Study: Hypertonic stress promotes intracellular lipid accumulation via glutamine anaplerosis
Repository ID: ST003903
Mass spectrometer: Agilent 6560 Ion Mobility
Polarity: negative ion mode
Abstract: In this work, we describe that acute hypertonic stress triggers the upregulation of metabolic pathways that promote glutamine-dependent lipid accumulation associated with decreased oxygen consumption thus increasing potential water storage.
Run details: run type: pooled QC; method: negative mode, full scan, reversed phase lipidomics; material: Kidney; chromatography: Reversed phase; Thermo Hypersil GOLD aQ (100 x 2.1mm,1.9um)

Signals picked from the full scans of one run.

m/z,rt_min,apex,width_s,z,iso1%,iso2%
1475.0326,11.71,2.5e4,8,1,93,48
619.5661,11.71,2.0e4,28,1,47,-
551.5320,11.71,1.4e4,29,-,-,-
655.0362,11.71,1.1e4,65,-,-,-
321.0072,11.71,9.9e3,45,-,-,-
637.0327,11.71,9.7e3,65,-,-,-
785.0471,11.71,9.1e3,66,-,-,-
867.0533,11.71,7.8e3,65,-,-,-
1492.0131,11.73,2.3e4,7,1,86,42
551.5265,11.73,1.2e4,18,-,-,-
751.0434,11.73,1.0e4,59,-,-,-
274.9983,11.73,9.8e3,29,-,-,-
737.0421,11.73,9.6e3,66,-,-,-
713.0387,11.73,9.5e3,66,-,-,-
703.0398,11.73,9.5e3,67,-,-,-
879.0546,11.73,8.7e3,64,-,-,-
721.5450,11.75,1.2e4,5,-,-,-
609.0307,11.75,1.1e4,66,-,-,-
1501.0509,11.75,1.1e4,13,1,86,-
453.0151,11.75,1.1e4,66,-,-,-
475.0190,11.75,1.0e4,64,-,-,-
615.0308,11.75,9.6e3,39,-,-,-
755.0440,11.75,9.6e3,67,-,-,-
699.0394,11.75,9.4e3,67,-,-,-
783.0457,11.75,9.1e3,66,-,-,-
563.4693,11.76,2.0e4,6,-,-,-
893.5541,11.76,1.9e4,10,1,57,-
399.0111,11.76,1.3e4,66,-,-,-
579.0279,11.76,1.2e4,66,-,-,-
387.0133,11.76,1.1e4,49,-,-,-
645.0312,11.76,1.1e4,65,-,-,-
254.9871,11.76,1.1e4,8,-,-,-
377.0094,11.76,1.0e4,59,-,-,-
585.0281,11.76,9.5e3,65,-,-,-
745.0427,11.76,9.5e3,68,-,-,-
789.0467,11.76,9.0e3,51,-,-,-
853.6775,11.76,8.6e3,4,-,-,-
1194.9223,11.76,8.0e3,48,-,-,-
339.0072,11.78,1.3e4,65,-,-,-
792.5328,11.78,1.2e4,20,-,-,-
519.0231,11.78,1.1e4,67,-,-,-
597.0275,11.78,1.1e4,56,-,-,-
445.0154,11.78,1.1e4,66,-,-,-
297.0006,11.78,1.1e4,22,-,-,-
511.0231,11.78,1.0e4,64,-,-,-
671.0366,11.78,1.0e4,68,-,-,-
757.0435,11.78,9.5e3,67,-,-,-
765.0449,11.78,9.5e3,66,-,-,-
733.0420,11.78,9.4e3,67,-,-,-
717.0404,11.78,9.3e3,65,-,-,-
743.0428,11.78,9.2e3,50,-,-,-
815.0486,11.78,9.2e3,67,-,-,-
803.0474,11.78,9.1e3,63,-,-,-
837.0500,11.78,8.8e3,63,-,-,-
271.0001,11.78,8.7e3,13,-,-,-
809.0481,11.78,8.6e3,66,-,-,-
943.0620,11.78,8.2e3,43,-,-,-
813.5445,11.80,1.8e4,9,1,41,-
319.0022,11.80,1.4e4,64,-,-,-
371.0089,11.80,1.1e4,58,-,-,-
535.0226,11.80,1.1e4,65,-,-,-
523.0219,11.80,1.0e4,63,-,-,-
224.9981,11.80,1.0e4,47,-,-,-
276.9984,11.80,1.0e4,33,-,-,-
657.0358,11.80,1.0e4,65,-,-,-
385.0108,11.80,1.0e4,64,-,-,-
711.0395,11.80,9.9e3,65,-,-,-
403.0115,11.80,9.8e3,63,-,-,-
685.0388,11.80,9.7e3,69,-,-,-
817.0500,11.80,9.2e3,62,-,-,-
180.9907,11.80,9.0e3,34,-,-,-
292.9990,11.80,8.9e3,24,-,-,-
839.0506,11.80,8.3e3,67,-,-,-
907.0574,11.80,8.1e3,63,-,-,-
895.0545,11.80,7.9e3,40,-,-,-
877.0550,11.80,7.8e3,41,-,-,-
770.5133,11.81,2.3e4,11,-,-,-
868.5398,11.81,1.3e4,41,-,-,-
817.5249,11.81,1.3e4,8,-,-,-
431.0126,11.81,1.2e4,65,-,-,-
710.4762,11.81,1.2e4,5,-,-,-
443.0158,11.81,1.1e4,64,-,-,-
531.0210,11.81,1.1e4,65,-,-,-
317.0036,11.81,1.1e4,64,-,-,-
353.0075,11.81,1.1e4,50,-,-,-
333.0081,11.81,1.1e4,50,-,-,-
299.0014,11.81,1.1e4,19,-,-,-
601.0299,11.81,1.0e4,66,-,-,-
533.0234,11.81,1.0e4,65,-,-,-
479.0193,11.81,1.0e4,66,-,-,-
525.0239,11.81,1.0e4,65,-,-,-
555.0246,11.81,9.8e3,65,-,-,-
631.0304,11.81,9.6e3,64,-,-,-
735.0434,11.81,9.5e3,67,-,-,-
327.0046,11.81,9.4e3,45,-,-,-
409.0112,11.81,9.4e3,65,-,-,-
759.0425,11.81,9.2e3,67,-,-,-
845.0520,11.81,9.1e3,63,-,-,-
267.0046,11.81,8.5e3,9,-,-,-
341.0050,11.83,1.6e4,62,-,-,-
280.9989,11.83,1.4e4,66,-,-,-
323.0086,11.83,1.3e4,53,-,-,-
433.0134,11.83,1.3e4,66,-,-,-
477.0192,11.83,1.1e4,65,-,-,-
483.0182,11.83,1.1e4,59,-,-,-
501.0210,11.83,1.1e4,64,-,-,-
545.0238,11.83,1.1e4,67,-,-,-
693.0380,11.83,1.1e4,66,-,-,-
495.0198,11.83,1.1e4,43,-,-,-
661.0349,11.83,1.1e4,65,-,-,-
587.0277,11.83,1.0e4,66,-,-,-
329.0050,11.83,1.0e4,53,-,-,-
749.0441,11.83,9.9e3,44,-,-,-
257.0032,11.83,9.6e3,42,-,-,-
393.0097,11.83,9.4e3,65,-,-,-
521.0228,11.83,9.0e3,64,-,-,-
693.6019,11.83,9.0e3,59,-,-,-
731.0414,11.83,8.8e3,68,-,-,-
251.0037,11.83,8.8e3,32,-,-,-
855.0515,11.83,8.6e3,67,-,-,-
841.0506,11.83,8.4e3,68,-,-,-
901.0558,11.83,8.3e3,66,-,-,-
216.9914,11.83,8.2e3,45,-,-,-
313.0781,11.85,2.5e4,8,-,-,-
165.0401,11.85,2.0e4,8,-,-,-
239.0593,11.85,1.9e4,8,-,-,-
809.5280,11.85,1.5e4,18,-,-,-
455.0154,11.85,1.3e4,66,-,-,-
355.0114,11.85,1.2e4,63,-,-,-
569.0268,11.85,1.2e4,66,-,-,-
673.0360,11.85,1.1e4,66,-,-,-
691.0379,11.85,1.0e4,67,-,-,-
623.0334,11.85,1.0e4,66,-,-,-
635.0338,11.85,1.0e4,67,-,-,-
835.0505,11.85,1.0e4,67,-,-,-
689.0381,11.85,9.9e3,66,-,-,-
651.0342,11.85,9.8e3,66,-,-,-
461.0205,11.85,9.5e3,6,-,-,-
695.0359,11.85,9.3e3,67,-,-,-
847.0514,11.85,8.5e3,60,-,-,-
919.0572,11.85,8.1e3,63,-,-,-
473.0153,11.86,1.1e4,64,-,-,-
335.0044,11.86,1.0e4,63,-,-,-
507.0219,11.86,1.0e4,65,-,-,-
411.0126,11.86,8.9e3,36,-,-,-
865.0535,11.86,8.2e3,67,-,-,-
839.5056,11.88,1.7e4,8,1,47,-
786.5407,11.88,1.5e4,13,-,-,-
435.0135,11.88,1.2e4,48,-,-,-
547.0246,11.88,1.1e4,66,-,-,-
559.0271,11.88,1.1e4,66,-,-,-
449.0150,11.88,1.1e4,64,-,-,-
577.0275,11.88,1.1e4,67,-,-,-
397.0082,11.88,1.0e4,13,-,-,-
697.0387,11.88,9.8e3,67,-,-,-
653.0353,11.88,9.6e3,66,-,-,-
889.0546,11.88,8.7e3,67,-,-,-
285.2064,11.88,8.5e3,22,-,-,-
724.4961,11.88,8.0e3,5,-,-,-
838.5620,11.90,2.4e4,13,1,58,-
627.0315,11.90,1.0e4,67,-,-,-
769.0446,11.90,1.0e4,67,-,-,-
709.0386,11.90,9.6e3,66,-,-,-
899.0556,11.90,7.8e3,66,-,-,-
811.0492,11.91,9.1e3,66,-,-,-
740.5245,11.91,8.7e3,19,-,-,-
729.0421,11.93,9.4e3,67,-,-,-
921.0578,11.93,7.7e3,60,-,-,-
1577.0824,11.95,1.2e4,6,1,93,-
801.0485,11.95,9.9e3,10,-,-,-
644.4658,11.95,9.8e3,9,-,-,-
1601.0872,11.95,9.1e3,4,-,-,-
833.0504,11.95,8.8e3,63,-,-,-
608.5688,11.95,8.1e3,38,-,-,-
563.5397,11.96,2.4e4,23,-,-,-
918.5469,11.96,2.2e4,9,1,60,-
1634.1181,11.96,1.8e4,7,1,93,55
1658.1268,11.96,1.3e4,4,1,78,78
1604.1002,11.96,1.2e4,13,1,87,-
861.0525,11.96,8.4e3,57,-,-,-
778.5513,11.98,9.8e3,29,-,-,-
965.0614,11.98,7.8e3,49,-,-,-
481.4610,11.98,7.7e3,7,-,-,-
700.4935,11.99,1.6e4,21,-,-,-
381.0093,11.99,1.0e4,23,-,-,-
325.0023,11.99,9.7e3,8,-,-,-
831.0507,11.99,9.2e3,67,-,-,-
473.3994,11.99,9.0e3,6,-,-,-
254.9869,11.99,7.7e3,4,-,-,-
337.0001,12.01,9.4e3,11,-,-,-
508.4765,12.03,1.4e4,8,-,-,-
944.5628,12.03,1.1e4,7,-,-,-
651.5884,12.03,1.1e4,26,-,-,-
495.0203,12.03,9.8e3,21,-,-,-
822.5341,12.03,7.7e3,9,-,-,-
841.5214,12.04,2.2e4,20,-,-,-
363.0084,12.04,9.8e3,22,-,-,-
895.5683,12.06,2.3e4,9,-,-,-
849.5588,12.06,9.5e3,33,-,-,-
895.0552,12.06,7.8e3,27,-,-,-
